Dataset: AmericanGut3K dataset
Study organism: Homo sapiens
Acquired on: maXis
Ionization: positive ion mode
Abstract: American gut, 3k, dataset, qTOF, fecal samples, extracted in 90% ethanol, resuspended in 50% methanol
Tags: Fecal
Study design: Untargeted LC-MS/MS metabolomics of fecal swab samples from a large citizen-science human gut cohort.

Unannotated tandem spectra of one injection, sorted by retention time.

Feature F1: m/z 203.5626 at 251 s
184.111 100
170.100 26
190.052 25
164.063 23
162.954 20
91.956 19
196.169 18
104.075 16
185.114 14

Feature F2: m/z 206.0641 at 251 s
204.065 100
121.016 54
184.109 44
196.112 40
130.074 26
190.050 26
131.088 21
103.005 18
168.079 18
188.139 16
157.106 14
82.071 14
185.113 12

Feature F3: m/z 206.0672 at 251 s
184.113 100
204.064 84
121.015 34
193.068 29
129.078 26
184.188 24
203.760 22
196.114 21
185.071 20
180.114 19
198.056 19
81.069 17
131.080 16
141.056 16
162.998 16
84.993 14
143.996 14
161.098 13

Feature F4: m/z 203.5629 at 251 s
184.111 100
195.060 27
157.059 22
163.080 17
194.815 17
187.101 16
201.048 13
181.094 12
175.147 12
181.013 12
175.190 11

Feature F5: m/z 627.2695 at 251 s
624.030 100
268.096 58
313.133 30
336.120 28
314.135 22
623.021 12
393.968 10
269.098 8
625.041 7
289.946 7
540.999 7
269.940 6
480.985 6
542.005 6
395.975 6
184.117 6
291.929 6
408.097 5
625.093 5
180.975 5
315.143 5
178.023 5

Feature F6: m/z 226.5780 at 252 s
215.072 100
200.036 15
184.111 14
214.055 14
212.104 13
113.963 12
185.114 8
206.062 8
154.985 6
84.997 6
181.037 4
213.066 4
216.071 4
181.117 4
205.189 4
204.066 4
83.084 4
199.042 3
208.048 3
178.013 3
221.071 3
131.970 3

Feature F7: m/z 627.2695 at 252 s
624.034 100
268.100 53
313.131 40
336.118 21
314.139 18
269.103 13
623.027 12
625.034 10
286.105 8
542.028 8
342.120 8
315.144 8
477.990 7
487.551 7
337.119 6
457.991 6
185.120 6
290.922 6
322.928 6
394.960 5
257.968 5
184.104 5

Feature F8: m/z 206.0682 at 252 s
204.060 100
184.112 85
191.030 23
82.978 20
188.093 20
190.047 19
84.996 19
121.017 19
195.106 19
145.107 17
199.056 17
103.005 17
144.986 16
183.106 16
159.079 15
160.085 15
195.058 15
189.070 15
121.046 14
186.127 14
194.948 12
185.115 11

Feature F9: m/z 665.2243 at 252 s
352.093 100
336.121 26
353.099 20
354.098 14
411.971 8
662.251 6
240.140 4
602.022 4
264.046 4
636.236 4
360.150 4
412.896 4
489.697 4
247.088 3
334.101 3
202.037 3
227.928 3
232.126 3
541.490 3
659.998 3
352.002 3
524.197 3

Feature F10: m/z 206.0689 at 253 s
204.062 100
184.112 88
206.065 18
199.057 16
163.037 13
172.094 13
190.049 12
204.127 12
139.107 11
121.013 10
201.773 10
181.090 10
201.116 10
163.148 9
177.109 8
84.956 8
155.056 8
185.112 7

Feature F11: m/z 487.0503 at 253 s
342.118 100
268.097 85
334.098 40
328.103 36
316.086 31
333.113 30
314.086 16
298.076 15
212.108 13
269.102 13
388.106 12
184.112 11
319.098 10
343.124 7
335.100 5
317.088 5
286.109 4
360.075 4
280.064 3
305.082 3
378.091 3
329.105 3

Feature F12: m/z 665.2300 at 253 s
352.095 100
336.119 33
353.099 20
268.102 16
336.090 10
354.094 8
337.121 7
313.185 7
640.992 6
319.200 6
258.146 5
581.065 5
629.869 5
133.086 5
316.081 5
346.098 5
630.270 4
647.365 4
352.040 4
536.245 4
588.023 4
236.179 4

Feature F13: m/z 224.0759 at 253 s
184.113 100
113.965 64
214.062 58
204.065 52
181.009 47
214.044 46
212.108 43
202.104 41
131.976 40
200.036 39
207.065 38
208.757 36
215.069 36
164.021 34
134.981 30
182.902 30
195.121 29
79.022 28
152.985 28
147.080 27
206.069 27
213.113 26

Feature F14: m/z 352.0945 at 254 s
342.118 100
268.098 36
333.115 23
328.102 18
334.097 15
314.087 12
316.085 12
212.108 8
184.112 8
343.119 6
269.102 6
352.095 5
319.101 5
298.077 4
335.100 3
305.084 3
333.340 2
280.064 2
288.095 2

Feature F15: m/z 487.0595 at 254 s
342.118 100
268.097 75
328.102 37
334.097 35
316.087 28
333.116 27
298.076 18
314.087 15
269.100 13
184.112 12
212.108 11
388.109 8
319.099 8
343.121 6
286.107 5
317.088 5
335.100 4
378.085 4
280.065 4
329.104 3
305.083 3
336.118 3

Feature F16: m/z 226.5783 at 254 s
215.072 100
184.112 21
214.052 18
204.064 12
224.076 11
212.106 10
213.108 9
200.034 9
178.945 7
181.052 7
185.117 6
207.058 6
103.006 5
208.135 5
195.052 4
131.994 4
190.048 4
223.065 4
121.019 4
150.894 4
113.963 4
141.992 4

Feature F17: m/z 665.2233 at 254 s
352.095 100
336.121 61
353.097 22
354.094 14
390.178 8
337.126 7
475.157 7
168.958 6
326.117 6
291.173 6
123.078 6
408.090 6
395.270 5
420.123 5
445.827 5
600.982 5
601.279 5
391.100 5
493.945 5
535.906 5
623.122 5
640.771 5

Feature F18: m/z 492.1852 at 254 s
489.679 100
342.119 75
490.181 60
268.097 54
328.103 28
334.096 27
333.116 23
490.682 22
316.088 15
184.112 11
212.108 11
269.100 11
314.086 10
298.076 9
343.121 8
388.110 8
319.098 6
335.101 5
280.063 4
317.089 4
329.107 3
286.106 3

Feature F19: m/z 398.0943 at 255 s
334.096 100
398.090 75
316.086 51
298.078 29
336.128 22
335.099 19
280.063 18
268.096 15
286.073 12
342.121 11
328.089 11
378.086 10
388.073 10
288.091 9
270.080 8
317.088 7
314.141 7
376.997 7
274.070 7
329.097 6
334.016 6
366.999 6

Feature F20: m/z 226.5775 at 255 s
215.073 100
200.034 29
184.115 28
204.064 25
212.106 21
214.049 19
224.078 17
213.070 14
113.964 14
190.046 11
223.068 9
185.119 8
131.935 7
167.079 7
111.988 7
168.079 7
196.983 7
203.800 7
225.074 7
209.151 7
121.007 6
152.065 6

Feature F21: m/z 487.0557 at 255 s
342.119 100
268.097 84
328.103 39
334.096 33
333.115 28
316.087 25
269.102 17
314.086 12
184.112 12
212.107 11
319.099 10
298.075 10
388.107 10
343.120 7
335.100 6
336.122 5
280.064 4
286.109 3
370.097 3
185.116 3
299.077 3
389.107 2

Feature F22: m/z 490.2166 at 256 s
342.118 100
268.098 92
334.097 36
328.102 35
333.115 34
316.085 30
184.112 17
269.100 16
298.075 15
212.107 15
314.088 14
388.106 10
343.123 9
335.102 8
319.100 6
317.090 6
378.086 5
280.062 5
329.105 5
344.117 4
185.116 4
286.107 4

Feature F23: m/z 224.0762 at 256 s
184.115 100
212.109 96
215.075 43
119.087 36
213.117 32
160.004 31
134.956 28
222.122 26
103.006 24
214.052 24
196.111 23
168.080 21
127.978 18
185.115 18
159.966 15
163.149 15
208.134 15
182.091 14
131.963 13
207.026 13
210.051 12

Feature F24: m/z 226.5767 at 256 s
215.070 100
184.113 30
212.108 21
214.054 20
224.076 15
200.035 10
216.072 10
166.063 7
206.068 7
209.046 7
204.067 6
185.119 6
204.983 6
157.085 6
213.108 6
159.996 6
195.061 5
225.023 5
153.016 5
204.038 5
113.964 5
141.956 4

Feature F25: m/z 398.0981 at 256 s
334.096 100
316.087 70
298.077 20
268.103 17
280.073 11
317.087 11
336.124 10
310.094 9
286.078 7
260.059 7
335.088 6
342.120 6
352.178 6
379.092 6
299.081 6
360.063 6
336.095 6
293.762 5
367.003 5
245.192 5
346.100 5
364.093 5

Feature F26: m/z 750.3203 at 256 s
336.120 100
439.232 17
268.094 14
408.117 13
514.629 12
316.084 12
256.054 11
328.831 11
426.081 11
361.239 10
288.146 10
349.095 10
314.134 9
438.191 9
229.134 8
338.136 8
437.092 8
437.204 8
461.049 8
730.010 8
337.127 8
709.996 8

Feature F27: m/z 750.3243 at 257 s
336.117 100
337.123 23
693.008 9
437.211 9
597.942 8
120.078 8
422.961 8
320.703 7
268.099 7
439.229 7
736.858 7
579.036 7
156.031 7
342.149 7
695.590 6
745.883 6
729.961 6
123.079 6
709.138 6
334.094 5
417.109 5
498.900 5

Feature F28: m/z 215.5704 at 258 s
184.113 100
204.064 85
212.106 75
213.072 19
178.035 15
190.044 15
205.074 15
159.000 14
112.020 13
206.064 13
185.122 12
182.777 11
128.064 11
168.087 11
129.067 10
151.984 10
152.053 10
209.942 10
123.083 9
175.093 9
157.098 8
149.942 8

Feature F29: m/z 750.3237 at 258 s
336.122 100
437.198 24
337.125 17
438.198 12
580.780 11
408.075 10
579.977 10
195.115 9
439.203 9
298.083 9
601.972 8
648.648 8
557.866 8
270.096 7
244.998 7
334.099 7
551.354 7
175.067 7
220.125 6
336.079 6
338.124 6
577.137 6

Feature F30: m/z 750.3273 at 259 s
336.122 100
437.191 27
337.131 21
268.102 15
170.134 12
338.129 10
711.798 10
645.649 9
437.979 9
620.474 9
379.149 9
599.968 9
652.367 9
358.096 9
700.192 8
456.890 8
109.065 8
530.330 8
694.085 8
624.753 7
162.049 7
225.011 7

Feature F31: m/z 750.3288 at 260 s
336.121 100
337.125 20
437.193 11
750.337 8
338.131 8
438.199 7
298.074 7
442.094 7
129.048 6
439.194 5
268.094 5
423.174 5
603.621 5
121.060 5
280.070 5
417.476 5
118.076 5
288.829 5
660.687 5
203.075 4
239.094 4
338.002 4

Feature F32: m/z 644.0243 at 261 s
268.097 100
336.121 67
314.139 67
269.100 18
315.143 16
489.680 11
286.108 10
342.118 8
212.107 5
490.179 4
333.109 2
184.115 2
490.679 2

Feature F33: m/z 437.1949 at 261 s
416.100 100
437.193 61
398.093 59
316.086 56
334.093 37
315.098 17
333.845 17
417.108 17
298.078 16
378.069 15
391.370 14
276.092 14
158.937 13
419.425 13
435.182 12
300.891 12
368.082 11
418.032 11
322.954 11
213.045 10
435.112 10
303.063 10

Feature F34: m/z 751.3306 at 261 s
336.121 100
437.197 29
337.124 16
336.077 6
269.100 4
337.157 4
476.890 4
281.315 4
350.885 4
487.040 4
378.101 4
730.061 4
528.984 3
593.648 3
440.192 3
341.011 3
552.634 3
127.079 3
332.048 3
335.790 3
511.059 3
437.148 3

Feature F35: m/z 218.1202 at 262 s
204.063 100
215.069 90
190.052 81
184.115 69
212.111 50
203.087 20
153.004 17
84.999 16
163.097 16
121.019 16
169.093 15
194.880 14
199.091 14
215.117 14
156.106 14
161.125 13
185.116 13
101.023 13
141.057 13
213.118 13
168.082 13
197.060 13

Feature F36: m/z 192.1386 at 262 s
192.140 100
135.119 15
98.059 14
95.085 10
139.983 9
147.118 9
163.112 7
190.075 7
106.979 7
145.096 6

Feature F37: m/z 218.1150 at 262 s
215.069 100
204.067 94
218.114 59
184.114 51
213.069 24
212.107 21
162.093 18
201.045 15
211.793 13
105.046 12
106.068 12
139.053 11
199.055 11
202.078 11
156.078 11
123.113 10
151.035 10
193.065 10
204.038 10
103.005 9
185.114 9
142.105 8

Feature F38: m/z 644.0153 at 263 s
268.096 100
336.121 74
314.138 69
269.100 17
315.143 12
644.012 9
286.107 8
489.677 7
212.109 6
490.178 4
308.088 3
184.114 3
213.111 3
270.106 2

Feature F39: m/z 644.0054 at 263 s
336.122 100
268.097 88
314.138 65
269.100 20
315.141 11
644.008 11
286.107 8
337.124 6
342.114 6
489.674 6
308.086 5
184.109 4
212.107 4
334.091 3
287.111 2

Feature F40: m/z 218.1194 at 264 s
213.066 100
204.064 70
184.110 64
215.070 55
212.108 36
121.017 31
200.106 26
84.996 24
175.079 18
216.071 18
191.127 17
204.169 17
150.044 16
190.087 15
171.132 14
195.060 14
203.924 14
202.085 12
146.075 12
162.095 12
169.082 12
203.762 10

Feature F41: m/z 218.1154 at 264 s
204.064 100
215.071 98
218.116 92
206.069 29
213.074 19
190.082 17
171.101 16
189.137 16
206.934 16
212.105 15
216.075 15
197.065 14
111.042 13
215.047 11
97.991 11
199.092 11
191.055 11
199.053 11
195.064 10
205.066 10
184.103 9
190.049 9

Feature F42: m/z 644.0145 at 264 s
268.097 100
336.122 88
314.137 61
269.100 17
286.109 12
315.140 10
489.669 5
342.121 4
212.108 4
333.109 3
184.113 3
196.119 3
554.536 2
287.123 2
308.086 2
334.224 2
490.693 2

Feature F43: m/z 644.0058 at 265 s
268.098 100
336.122 91
314.139 56
269.102 16
315.143 11
212.108 11
286.104 8
308.095 7
337.124 5
489.659 4
514.418 3
490.177 3
182.969 2
193.862 2
331.106 2
437.185 2
184.109 2
195.109 2
214.117 2
269.054 2
484.539 2

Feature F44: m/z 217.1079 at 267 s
217.106 100
215.070 39
204.066 19
212.107 8
106.098 8
159.074 7
215.026 6
81.068 6
188.108 6
117.072 5
168.082 5
103.005 5
116.059 5
198.152 5
201.126 5
199.042 5
84.996 4
214.033 4
181.121 4
197.046 4
86.964 4
147.115 4

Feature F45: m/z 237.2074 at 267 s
237.205 100
215.070 73
184.107 37
201.170 29
133.103 28
150.130 23
212.106 18
105.066 18
219.175 14
153.072 13
83.084 12
160.116 12
208.978 12
147.118 11
203.876 11
208.206 11
213.069 11
88.067 10
118.943 10
178.053 10
84.080 9
234.187 9

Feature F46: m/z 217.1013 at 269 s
184.111 100
204.069 82
103.004 67
215.072 58
200.108 37
163.059 34
212.106 31
154.071 29
174.179 29
147.006 28
204.102 28
156.080 26
190.086 26
196.110 24
129.054 22
128.058 19
195.064 19
162.095 18
175.956 18
167.069 17
199.085 16

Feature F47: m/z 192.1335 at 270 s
192.137 100
175.099 13
136.079 11
161.072 11
141.051 11
81.070 10
154.942 10
171.004 10
155.060 8
186.956 8
135.043 8
167.961 8
107.080 7
149.108 6
163.114 6

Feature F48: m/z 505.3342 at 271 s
505.336 100
487.567 13
336.115 12
412.133 8
339.932 7
394.348 7
117.994 6
302.119 6
438.913 6
464.851 6
334.971 6
470.962 6
218.946 5
326.058 5
474.152 5
164.079 5
362.909 5
481.575 5
248.980 5
278.969 5
430.082 5
137.002 5

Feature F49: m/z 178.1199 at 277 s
178.123 100
81.069 17
119.048 13
107.051 13
164.081 11
149.058 10
119.081 9
136.110 7

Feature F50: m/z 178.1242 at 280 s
178.123 100
119.048 19
84.963 11
139.040 9
165.055 8
120.048 7
159.116 7
130.999 6
125.963 5

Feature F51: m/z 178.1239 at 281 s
178.123 100
119.049 30
166.052 12
174.993 9
117.052 8
135.010 7
149.058 7
118.939 6
135.927 6
155.979 6
145.098 6
172.950 6
97.102 6
154.940 5

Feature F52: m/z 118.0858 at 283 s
118.088 100
117.071 13
117.037 6
117.647 5

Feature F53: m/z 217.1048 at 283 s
217.105 100
173.102 10
215.069 10
204.093 9
177.091 9
191.222 9
192.999 9
173.081 5

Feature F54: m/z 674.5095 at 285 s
674.501 100
117.090 28
175.137 21
233.170 15
585.573 11
354.135 10
671.057 10
176.132 9
99.085 9
126.055 8
617.645 8
578.927 8
671.898 8
296.862 7
311.199 7
571.083 7
613.850 7
337.946 7
536.992 7
597.023 7
602.967 7
645.311 7

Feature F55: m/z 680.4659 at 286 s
680.460 100
602.039 24
387.028 19
236.057 16
561.998 16
395.008 15
605.559 15
662.475 15
181.086 15
594.729 14
336.118 14
248.041 13
290.095 13
427.652 12
459.940 12
236.991 12
577.893 12
293.217 11
526.910 11
544.890 11
620.188 11
170.016 11

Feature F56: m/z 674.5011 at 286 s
674.507 100
657.467 16
658.478 12
407.300 9
157.132 8
655.536 8
292.224 8
550.995 7
560.802 7
346.906 7
392.992 7
447.985 7
664.380 7
233.175 6
627.045 6
175.135 6
286.991 6
81.031 6
117.089 6
167.010 6
197.020 6
336.122 6

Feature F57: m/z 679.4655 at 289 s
679.461 100
336.124 10
234.177 9
676.501 6
282.064 5
365.778 5
659.486 5
319.113 5
414.861 5
499.146 5
636.974 5
282.112 5
235.151 4
268.018 4
273.046 4
658.006 4
588.698 4
676.690 4
80.948 4
185.120 4
337.126 4
549.337 4

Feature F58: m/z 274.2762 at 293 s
274.275 100
265.054 11
88.075 7
172.905 7
250.979 7
233.152 6
168.081 6
195.106 6
84.955 6
257.218 6
248.889 5
229.093 5
250.842 4
258.025 4

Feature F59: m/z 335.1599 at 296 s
335.162 100
308.092 5
261.223 5
292.952 4
297.212 4
279.226 4
319.283 4
85.066 4
192.970 4
203.083 4
278.931 4
97.102 4
175.129 3
288.139 3
185.099 3
245.070 3
247.081 3
333.171 3
333.200 3
136.119 3
162.008 3
177.168 3

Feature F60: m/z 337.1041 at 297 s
335.161 100
337.107 47
321.284 11
303.309 8
331.115 7
319.283 7
238.125 7
264.087 7
191.185 6
318.028 6
74.929 6
291.141 6
294.917 6
332.116 6
89.056 5
293.124 5
294.970 5
335.225 5
101.003 5
113.113 5
268.901 5
275.124 5

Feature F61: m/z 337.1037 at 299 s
337.104 100
335.163 74
161.095 12
200.078 10
328.930 10
277.132 10
205.946 9
229.073 9
293.238 9
128.070 9
133.089 9
255.111 9
190.120 8
253.205 8
105.069 8
156.120 7
247.080 7
251.081 7
319.298 7
320.271 7
259.055 7
236.980 7

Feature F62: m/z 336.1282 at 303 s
336.124 100
319.162 6
109.090 4
107.070 3
247.003 3
247.085 3
317.217 3
255.130 3
121.103 3
233.043 3
186.010 3
322.773 3
287.225 2
318.273 2
163.058 2
237.142 2
287.280 2
319.285 2
321.229 2
97.100 2
209.907 2
259.163 2

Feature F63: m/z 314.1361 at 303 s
268.096 100
212.108 14
269.098 14
286.108 10
314.133 9
184.110 8
279.235 6
129.067 4
270.098 3
196.116 3
196.842 3
135.123 2
247.083 2
267.931 2
267.989 2
149.061 2
85.101 2
267.029 2
